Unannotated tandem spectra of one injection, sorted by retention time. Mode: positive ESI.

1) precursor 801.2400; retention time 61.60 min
```
183.9744 100
185.0115 8
185.9330 3
198.9991 2
414.2542 2
457.5469 2
478.3849 2
483.5023 1
503.2412 2
543.5345 2
546.8015 2
547.5878 4
553.3483 3
572.5531 6
632.5533 2
638.7179 5
657.5299 2
658.7147 1
659.6486 97
660.5969 100
661.5139 5
672.6138 2
674.6136 2
677.6466 5
684.6808 2
703.9064 2
741.4006 19
742.5935 10
743.5736 3
753.5764 2
757.6388 13
758.5564 8
782.7039 26
783.8096 31
784.7880 2
792.7275 1
```

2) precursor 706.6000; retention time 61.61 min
```
184.0240 6
245.2054 1
263.2017 3
407.3750 75
409.3329 59
409.9423 4
435.3880 18
437.3722 1
573.5385 22
580.4174 2
591.6337 1
601.5637 100
602.5802 2
671.6162 11
688.8016 2
689.6320 78
690.5632 2
```

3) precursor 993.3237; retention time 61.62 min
```
351.1373 10
411.1876 10
493.5044 100
494.4767 20
515.4625 15
603.5005 25
604.6428 14
615.5653 53
706.6451 11
709.7394 10
711.2811 11
729.4014 11
757.7792 13
773.8120 33
774.6858 11
775.8024 21
797.7615 24
810.2111 23
811.8638 11
829.7335 98
830.7719 22
846.6970 10
869.6467 11
879.7836 25
897.7974 12
898.7388 31
904.5378 13
905.9135 22
912.9034 14
933.6173 35
934.9202 10
948.7435 10
950.0115 11
957.4657 13
974.8257 38
975.8474 39
```

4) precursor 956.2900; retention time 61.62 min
```
209.2019 1
237.1136 7
238.0630 4
239.0349 4
240.0946 1
312.1235 1
609.6318 1
611.3094 2
683.2595 2
684.1904 2
685.2544 3
809.7612 2
810.7573 2
893.0626 2
893.8593 1
899.6317 10
900.4613 9
906.2028 7
907.2640 100
938.1240 2
938.9135 1
```

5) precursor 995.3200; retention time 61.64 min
```
370.4570 9
395.7344 11
433.4382 15
494.3611 16
495.6028 19
562.8665 18
605.9692 19
641.8785 9
644.7401 16
690.5472 22
705.3816 26
725.8851 14
753.7034 26
762.5483 16
773.7975 18
783.6342 26
785.6180 10
791.7516 25
799.6533 14
811.7969 14
818.8375 49
822.8378 35
838.7266 44
852.5001 20
867.7159 9
877.6213 11
879.6499 14
895.8756 9
934.4204 27
935.6426 8
952.1416 41
959.0514 40
959.7936 22
967.9368 18
977.0626 100
977.9760 62
```

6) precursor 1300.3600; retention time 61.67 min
```
1265.4545 100
```

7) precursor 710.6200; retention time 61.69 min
```
311.3531 5
407.3442 2
408.2410 2
409.2928 5
410.3447 5
411.3206 4
412.3386 3
413.3595 2
423.3670 1
424.4595 1
429.2903 13
431.3150 9
586.6285 5
595.5236 1
601.5823 4
603.6000 2
604.6182 4
605.5552 8
609.4821 3
612.6046 1
623.5073 27
647.5226 6
650.6040 1
664.5542 9
665.4669 100
666.4796 2
674.5532 1
675.6224 1
692.6063 6
693.6788 11
```

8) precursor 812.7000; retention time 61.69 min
```
91.0510 3
131.0274 3
146.9795 4
163.1589 3
184.0724 100
185.0765 10
207.9974 10
223.7726 3
296.0752 3
505.5471 4
508.1868 3
645.5226 4
666.8656 3
676.8121 3
795.3575 3
```

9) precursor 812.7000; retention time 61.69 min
```
184.0285 60
185.0910 4
208.0486 4
212.1003 1
341.3426 2
420.4259 2
421.4060 2
454.1590 1
601.6241 2
605.5835 4
606.6589 2
614.5477 1
619.7886 1
627.5248 78
628.4934 7
629.6757 5
632.6617 20
641.7300 1
650.7820 10
651.4349 1
670.6956 1
671.7256 8
681.7664 1
688.6207 2
714.6711 4
725.4781 6
732.8618 1
749.8916 1
752.6588 11
753.6530 33
754.6896 6
794.7125 100
795.8248 13
```

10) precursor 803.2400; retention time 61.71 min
```
184.0735 100
185.0470 6
414.4322 4
418.4376 2
442.4992 2
486.4198 1
491.5655 2
509.3454 2
547.6281 2
548.5441 1
551.6901 1
573.6228 1
617.6249 2
634.7631 1
659.7775 1
660.8939 4
661.6674 20
662.6945 7
678.8079 7
679.6848 14
743.7087 5
744.6346 8
758.5997 2
759.6312 45
760.7067 24
766.7721 1
767.8259 1
771.2722 1
771.9232 4
784.8163 7
785.7327 7
```

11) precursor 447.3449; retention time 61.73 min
```
99.0486 18
141.0720 78
149.0244 5
167.1184 1
287.7159 2
289.1094 100
289.8041 2
307.1608 33
431.1817 4
```

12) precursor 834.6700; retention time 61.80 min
```
446.3690 5
649.6526 5
652.6652 7
747.5636 5
774.6719 12
775.6482 11
776.6859 100
```

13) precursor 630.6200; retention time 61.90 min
```
252.2740 2
264.2514 69
264.8969 6
282.2841 6
366.4095 4
408.4501 3
600.6808 16
612.6651 100
613.4511 4
```

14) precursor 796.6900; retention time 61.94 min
```
146.9814 1
164.0078 2
184.0726 38
185.0762 2
252.2677 11
253.2712 9
254.2749 2
264.2679 100
265.2712 92
266.2743 23
282.2784 10
283.2817 9
284.2846 2
368.3883 2
369.3910 3
445.3331 1
591.5699 1
603.6244 2
604.6277 3
615.6244 3
616.6292 8
617.6401 4
618.6435 9
632.6328 1
633.6399 3
634.6384 8
655.5621 2
737.5445 3
796.6910 9
```

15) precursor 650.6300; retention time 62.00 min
```
266.2723 1
366.3449 2
367.4015 1
384.4176 3
385.3575 1
465.3797 1
569.4310 1
576.4949 1
587.5385 3
590.6115 2
591.4921 1
594.2102 9
595.2526 1
604.7822 2
605.5889 9
614.6331 2
615.6605 1
630.7841 2
632.6463 100
633.5956 8
```

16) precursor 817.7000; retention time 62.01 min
```
98.9840 1
104.1066 1
124.9994 7
184.0725 100
185.0761 21
186.0769 10
```

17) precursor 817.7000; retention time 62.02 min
```
183.9806 100
184.9916 25
186.0109 11
632.6149 2
676.5525 1
757.6432 3
758.5852 5
773.8192 1
774.6093 2
798.6515 9
799.7616 19
800.6230 1
```

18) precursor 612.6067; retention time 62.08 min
```
247.2385 1
264.2474 100
264.8776 7
355.0580 1
357.0798 2
366.3743 6
594.6567 1
595.6195 2
```

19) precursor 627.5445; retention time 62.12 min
```
203.0545 3
269.2066 7
285.2651 5
291.2857 2
339.3735 2
341.2854 100
343.2715 4
395.3461 2
551.3091 2
553.5845 3
564.4607 5
567.3860 2
568.3983 2
569.6198 3
581.5608 2
582.6023 4
584.8735 2
591.4090 2
608.9321 10
609.6386 15
610.5649 4
```

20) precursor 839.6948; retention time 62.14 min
```
184.0122 18
653.6736 1
654.6398 11
655.6927 4
656.7479 1
697.7806 1
698.7062 12
762.6450 1
778.7394 10
779.7081 100
780.6752 36
781.6627 1
792.6438 3
821.7655 6
```

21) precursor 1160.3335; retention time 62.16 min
```
265.0210 4
266.9994 6
267.9966 2
281.0840 11
282.0893 4
341.0356 13
342.0437 8
355.0658 42
356.1539 17
371.1699 6
429.0535 44
430.1074 28
445.1579 6
446.1331 2
503.2207 18
504.2182 11
519.2672 3
577.5364 4
578.2279 5
725.2894 2
815.9215 2
830.3582 3
837.6431 2
874.2791 5
904.4509 2
1021.1002 3
1080.1719 4
1095.2036 2
1101.1483 4
1105.8005 2
1111.1790 22
1112.2827 100
1112.9287 2
1126.3715 35
1143.0197 3
1144.1571 5
```

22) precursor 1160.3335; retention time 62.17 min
```
264.9453 3
267.0979 6
281.0800 24
325.1220 5
341.0641 29
355.1141 80
359.0549 5
369.4215 4
371.0392 17
415.0716 6
427.9282 2
429.0722 100
445.1794 16
503.0902 44
519.1786 3
577.2032 8
636.0349 4
651.1100 9
824.7324 3
847.7750 3
934.0277 2
997.8702 3
998.9241 4
1014.1691 3
1083.8693 3
1095.3268 4
1099.9000 3
1100.6123 3
1109.5889 6
1110.7277 44
1111.3812 96
1124.0981 3
1125.3308 51
1141.9244 7
1143.0875 5
1144.8354 3
```

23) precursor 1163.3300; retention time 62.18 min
```
280.9757 11
281.9600 2
282.9973 3
324.9326 2
326.9195 2
341.0846 3
342.0353 4
342.9884 2
344.0099 3
354.9750 18
356.0526 11
357.0502 17
358.0714 4
371.0751 3
373.1263 2
429.0856 13
430.1153 15
431.0653 17
432.1040 6
444.8867 2
446.0728 3
503.2252 7
504.0384 4
505.1577 3
506.1562 2
519.1675 2
578.0613 3
654.1061 5
1098.0020 5
1111.1298 2
1111.9537 3
1114.0867 100
1128.1226 38
1128.8824 3
1144.8900 2
1145.8682 2
```

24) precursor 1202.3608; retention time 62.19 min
```
295.1015 23
410.4600 30
448.4645 39
464.3548 34
564.2015 23
565.5798 28
574.4435 35
608.5856 31
621.7552 41
706.4050 49
750.7997 32
763.0118 24
807.8958 44
809.9626 38
839.8367 22
851.5164 36
863.8732 22
873.8833 51
882.7791 26
887.0559 42
937.9507 31
944.2012 35
947.0187 32
947.9747 39
1001.2677 32
1036.0350 24
1049.8088 32
1073.2172 29
1123.2974 35
1143.1288 29
1144.0775 100
1145.1848 43
1168.1434 33
1185.1130 25
1186.2792 33
1188.0724 47
```

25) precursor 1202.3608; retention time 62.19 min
```
319.1639 22
418.2919 27
429.2922 29
450.3705 20
534.5754 21
573.3272 31
629.6582 27
647.7163 31
653.3916 26
663.4668 36
756.8037 31
808.1444 51
815.5856 28
826.9288 37
836.7142 39
885.7585 23
899.5957 100
922.9358 66
937.0653 35
1008.0195 21
1040.8724 39
1062.6605 25
1072.0928 33
1086.8241 49
1099.9358 29
1108.2251 22
1125.2678 37
1126.0132 23
1128.8097 20
1142.0273 69
1142.7128 48
1143.8420 23
1153.9984 26
1156.8948 26
1184.4987 81
1185.2605 43
```

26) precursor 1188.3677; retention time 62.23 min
```
250.8619 6
267.0073 11
268.0369 7
281.0903 23
282.0752 5
325.0299 11
326.0164 8
341.0169 31
341.9864 15
355.1141 62
356.0893 44
357.1467 13
371.2640 13
372.1296 5
414.2466 5
429.1477 100
430.1697 39
445.0191 12
446.1971 12
503.2407 42
504.1813 43
577.1003 10
652.3450 6
733.6962 5
835.8860 6
873.4343 7
889.0358 7
1096.1760 16
1111.1226 8
1112.3492 52
1125.1626 13
1126.3271 55
1143.3767 5
1144.7098 7
1163.5784 6
1171.1902 15
```

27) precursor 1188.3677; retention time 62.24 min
```
248.9096 3
250.9805 4
265.1027 2
266.9203 7
268.9728 2
280.9742 21
281.8624 2
324.8954 6
326.9849 3
340.9768 23
355.0315 68
355.8003 2
369.1088 2
371.1031 10
415.0867 4
429.0801 100
445.2896 9
503.1575 29
519.1802 4
577.2722 2
651.1997 2
755.3942 2
779.9934 3
873.2030 3
881.9684 2
903.5160 2
999.7383 2
1109.2717 3
1110.7382 12
1111.3879 25
1125.3431 24
1129.0262 2
1141.0676 2
1141.9354 2
1152.0687 2
1169.9889 2
```

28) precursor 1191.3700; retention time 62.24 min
```
266.9760 13
280.9996 10
282.0588 22
311.0389 12
325.8756 19
341.0075 20
342.1156 8
342.9875 23
355.0997 59
356.0961 45
357.0852 47
358.1618 26
360.7544 10
371.1731 15
416.0081 10
429.1583 100
430.1419 79
431.0912 64
432.0925 12
503.1707 22
503.9966 20
505.1875 19
506.1306 12
519.1357 18
521.1492 9
579.0028 19
787.5751 10
811.3977 14
873.3457 10
899.6511 9
943.7419 11
1010.2833 13
1098.3647 8
1113.5515 18
1114.3601 69
1128.2738 78
```

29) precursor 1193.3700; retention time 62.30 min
```
251.0692 11
267.0518 13
281.0402 19
282.2533 25
283.1220 10
342.0650 17
344.0725 22
355.1145 44
356.1453 59
357.1373 42
358.1697 22
371.0376 13
416.1743 10
429.1030 14
430.1544 40
431.2737 35
432.1865 35
433.1625 29
434.0844 16
502.7175 10
505.1646 28
507.1846 21
733.9591 9
734.7679 8
767.6882 10
857.8317 10
860.1085 9
892.7629 13
919.1178 14
1035.8049 13
1073.7986 13
1114.6190 12
1116.1968 100
1130.1082 31
1131.2035 10
1174.9844 25
```

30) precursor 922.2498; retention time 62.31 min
```
205.0483 2
206.9527 8
236.9880 100
237.9076 2
267.0045 5
281.0296 6
311.0464 16
340.9527 5
355.0710 9
371.0319 8
385.0306 7
429.0610 10
445.1395 10
459.1995 8
467.4198 2
491.4554 1
503.1479 3
519.0764 3
533.0961 7
577.5407 4
605.6771 1
606.5839 1
607.2676 8
615.7834 1
627.6176 1
747.6504 2
788.6902 1
810.7037 2
836.8046 3
837.7205 4
862.8527 2
879.5847 1
889.0260 2
890.2848 4
903.8168 5
904.7833 5
```

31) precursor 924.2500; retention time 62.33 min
```
207.1681 5
208.0901 4
237.0265 100
238.0310 40
239.1060 19
268.0628 3
281.1118 4
311.1122 9
342.0398 4
355.1201 8
356.1946 7
357.0932 11
371.2216 9
372.0978 5
373.1319 7
429.1966 11
430.2040 6
431.0525 11
447.3158 6
458.9255 5
460.1973 9
504.0135 4
520.3022 5
521.3772 4
535.1720 10
552.7341 3
578.6837 5
590.6026 4
609.3495 8
616.6016 5
640.3694 3
839.7845 3
863.7444 6
865.5996 3
905.8322 11
906.8173 18
```

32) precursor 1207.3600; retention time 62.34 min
```
427.4956 39
443.2947 42
515.4196 23
625.8839 27
652.9462 45
659.5273 60
703.6233 39
831.8177 38
836.8936 27
862.9323 49
950.8148 94
1052.7062 35
1071.8311 55
1076.8458 53
1113.0917 17
1119.0757 42
1120.1603 25
1126.0851 59
1131.8997 42
1134.0872 68
1147.9045 39
1162.2482 69
1173.2534 42
1177.9512 29
1189.4023 100
1190.2721 87
1198.8564 76
```

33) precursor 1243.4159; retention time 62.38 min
```
330.1340 13
489.2894 12
576.5461 46
616.3176 17
671.5609 17
694.7364 21
732.6729 20
737.8868 16
739.9272 30
789.8737 23
811.9237 42
823.0542 37
836.9391 83
844.8768 29
877.9319 74
878.8817 63
919.1246 42
923.1605 39
926.0851 13
973.7902 27
984.6394 56
986.4646 23
1014.9750 28
1061.5652 58
1083.1097 37
1091.7607 21
1113.7429 25
1146.9995 13
1179.4585 18
1181.2198 36
1184.1537 77
1184.9590 24
1185.7109 45
1186.8518 100
1201.9391 12
1226.6263 85
```

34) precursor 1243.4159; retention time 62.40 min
```
253.0201 13
263.3100 43
336.1775 21
337.1499 25
372.1819 22
475.4250 16
607.6211 35
631.4274 30
642.2581 19
661.5320 13
722.2879 40
763.4852 16
811.7318 25
833.5896 13
835.8848 76
857.3275 14
879.5607 16
888.6466 17
931.9005 17
941.8368 44
1020.0552 32
1024.9619 44
1129.2593 34
1139.9180 19
1144.2980 16
1169.9054 26
1180.4033 30
1182.8230 75
1184.4111 38
1185.0864 20
1196.1670 19
1197.8602 20
1207.1072 28
1211.6984 62
1213.3699 100
1225.1359 70
```

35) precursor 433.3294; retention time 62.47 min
```
85.1044 29
99.0837 14
123.1205 1
127.0200 54
141.0639 62
148.9560 14
167.0238 1
191.1583 2
208.8941 4
210.9400 5
238.9580 2
261.1020 1
275.0081 100
276.1853 2
289.0529 94
293.0876 26
307.1251 30
318.9622 5
320.9341 47
322.0311 2
322.9458 32
343.0196 5
345.0004 5
370.2255 2
371.4372 2
372.9981 3
375.3990 2
376.3386 1
387.1635 2
388.2549 3
397.2731 3
414.4557 4
415.3054 16
416.2330 5
424.7465 9
425.3632 1
```

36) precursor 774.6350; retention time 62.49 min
```
183.9680 100
184.7983 5
385.3021 3
390.2598 6
414.3152 1
518.3895 21
536.3864 16
551.5016 12
632.7711 2
633.6008 87
634.5760 1
650.6125 8
651.5399 2
676.6528 1
714.8130 2
729.7123 1
731.4940 18
755.8988 2
756.7648 11
757.6222 1
```

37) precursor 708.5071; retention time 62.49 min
```
184.0725 18
185.0760 4
186.0771 2
383.1417 2
439.2016 19
495.2641 100
551.3264 47
607.3887 12
```

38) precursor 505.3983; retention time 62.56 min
```
123.0828 14
169.1124 13
191.1364 16
223.1363 12
239.1357 9
281.1163 19
283.1638 34
308.2057 11
329.1959 13
335.4134 10
337.2978 9
341.3745 15
361.3151 11
364.8705 13
375.3290 11
390.8687 11
401.4723 10
403.3556 11
411.3443 10
415.1255 11
417.2603 33
424.2901 10
428.2901 9
441.3765 14
442.2935 9
446.7210 29
447.4467 16
459.7252 46
460.3911 100
461.4173 31
469.4543 28
473.4503 10
477.5136 16
486.8723 31
488.5464 21
496.8484 44
```

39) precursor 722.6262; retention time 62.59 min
```
183.9543 54
185.0168 20
186.1344 6
364.2528 9
421.3535 14
422.4181 15
423.3258 38
424.3068 20
425.3486 24
436.3759 7
437.4344 7
575.6398 10
579.6571 7
581.5669 10
588.6313 9
589.6230 9
598.6116 75
602.6152 15
603.5653 50
607.6594 11
622.1941 5
624.6033 6
634.6968 6
641.5675 5
646.6715 12
648.6223 6
659.7540 32
662.5746 15
663.5364 18
676.7531 7
677.5731 36
679.5084 12
686.6215 6
687.7725 6
704.7756 53
705.5817 100
```

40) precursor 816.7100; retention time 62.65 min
```
184.0155 100
184.9327 12
185.9888 3
631.5652 2
797.7452 11
798.7261 7
```

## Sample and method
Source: Mus musculus
Acquired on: LTQ Orbitrap Velos
Time: 1 days
Method: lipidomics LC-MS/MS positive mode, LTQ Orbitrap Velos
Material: lung
Project: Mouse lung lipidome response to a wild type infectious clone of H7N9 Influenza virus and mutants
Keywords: omics, lipidomics, H7N9
